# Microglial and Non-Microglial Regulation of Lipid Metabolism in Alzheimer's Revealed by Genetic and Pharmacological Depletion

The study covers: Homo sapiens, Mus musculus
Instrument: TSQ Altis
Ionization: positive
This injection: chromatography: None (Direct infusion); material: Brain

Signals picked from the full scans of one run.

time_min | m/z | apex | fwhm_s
0.96 | 983.5 | 3.6e5 | 5
0.96 | 902.8 | 3.5e5 | 245
0.96 | 540.3 | 2.9e5 | 3
0.97 | 731.1 | 3.8e5 | 248
0.97 | 916.0 | 3.7e5 | 247
0.97 | 556.5 | 3.7e5 | 7
0.97 | 541.4 | 3.2e5 | 6
0.97 | 578.8 | 2.9e5 | 4
0.97 | 581.4 | 2.2e5 | 4
0.98 | 993.1 | 3.2e5 | 6
0.98 | 630.9 | 3.2e5 | 5
0.98 | 925.1 | 3.0e5 | 246
0.98 | 949.9 | 2.7e5 | 250
0.99 | 592.3 | 4.1e5 | 8
0.99 | 594.6 | 4.0e5 | 10
0.99 | 678.8 | 3.7e5 | 7
0.99 | 578.0 | 2.9e5 | 3
0.99 | 558.0 | 2.4e5 | 3
1.00 | 595.5 | 3.8e5 | 6
1.00 | 587.5 | 3.7e5 | 3
1.00 | 827.1 | 2.8e5 | 245
5.02 | 960.7 | 4.3e5 | 264
5.02 | 950.8 | 4.2e5 | 259
5.02 | 932.9 | 3.9e5 | 249
5.02 | 927.9 | 3.7e5 | 249
5.02 | 727.6 | 3.6e5 | 246
5.02 | 843.9 | 3.4e5 | 246
5.02 | 987.9 | 3.2e5 | 245
5.02 | 990.2 | 3.0e5 | 248
5.03 | 916.5 | 4.3e5 | 302
5.03 | 948.3 | 4.0e5 | 251
5.03 | 940.6 | 3.8e5 | 246
5.03 | 945.4 | 3.8e5 | 249
5.03 | 662.0 | 3.7e5 | 261
5.03 | 998.6 | 3.6e5 | 250
5.03 | 963.5 | 3.5e5 | 264
5.03 | 864.7 | 3.4e5 | 247
5.04 | 900.2 | 4.1e5 | 249
5.04 | 882.7 | 4.0e5 | 246
5.04 | 756.9 | 4.0e5 | 7
